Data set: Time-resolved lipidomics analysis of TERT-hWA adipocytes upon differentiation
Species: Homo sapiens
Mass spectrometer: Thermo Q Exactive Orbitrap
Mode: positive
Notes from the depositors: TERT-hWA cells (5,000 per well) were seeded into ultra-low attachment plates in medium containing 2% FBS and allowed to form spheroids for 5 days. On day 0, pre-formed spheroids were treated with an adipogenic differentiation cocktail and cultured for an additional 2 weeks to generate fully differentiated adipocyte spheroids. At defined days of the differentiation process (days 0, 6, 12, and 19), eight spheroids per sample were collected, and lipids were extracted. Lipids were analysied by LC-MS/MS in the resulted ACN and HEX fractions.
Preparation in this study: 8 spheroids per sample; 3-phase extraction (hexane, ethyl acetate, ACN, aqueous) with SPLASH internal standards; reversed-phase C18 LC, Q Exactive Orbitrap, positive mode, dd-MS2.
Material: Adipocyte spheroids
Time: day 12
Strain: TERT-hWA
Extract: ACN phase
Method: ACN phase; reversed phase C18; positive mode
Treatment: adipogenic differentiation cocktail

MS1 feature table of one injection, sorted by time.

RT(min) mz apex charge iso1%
20.13 606.7876 4.6e4 - -
20.13 285.9648 3.8e4 - -
20.17 352.2337 5.4e4 - -
20.17 399.2003 4.6e4 - -
20.22 375.2141 4.0e4 - -
20.22 631.8100 4.0e4 - -
20.22 585.4773 3.7e4 - -
20.26 400.8281 5.3e4 - -
20.26 421.8890 5.0e4 - -
20.31 320.2435 5.5e4 - -
20.31 327.3818 4.9e4 - -
20.31 339.1783 4.2e4 - -
20.35 420.2601 5.5e4 - -
20.35 615.5806 5.1e4 - -
20.35 369.2976 4.2e4 - -
20.40 307.3042 4.8e4 - -
20.40 267.2319 4.5e4 - -
20.40 289.1775 4.4e4 - -
20.44 974.8149 7.5e4 - -
20.44 334.2227 5.0e4 - -
20.44 315.1498 4.7e4 - -
20.44 582.8633 4.3e4 - -
20.44 638.6571 3.8e4 - -
20.48 352.1031 6.8e4 - -
20.48 295.9427 5.6e4 - -
20.53 446.8884 8.4e4 - -
20.53 325.2709 4.3e4 - -
20.53 402.3582 4.2e4 - -
20.57 672.5261 5.0e4 - -
20.57 300.1136 4.9e4 - -
20.57 563.8223 4.5e4 - -
20.57 487.3609 4.0e4 - -
20.62 905.7572 1.8e5 1 66
20.62 400.9034 6.3e4 - -
20.62 326.2688 6.1e4 - -
20.62 820.7786 5.5e4 - -
20.62 954.7557 4.9e4 - -
20.62 610.6255 4.3e4 - -
20.62 507.8602 4.1e4 - -
20.62 330.2641 3.9e4 - -
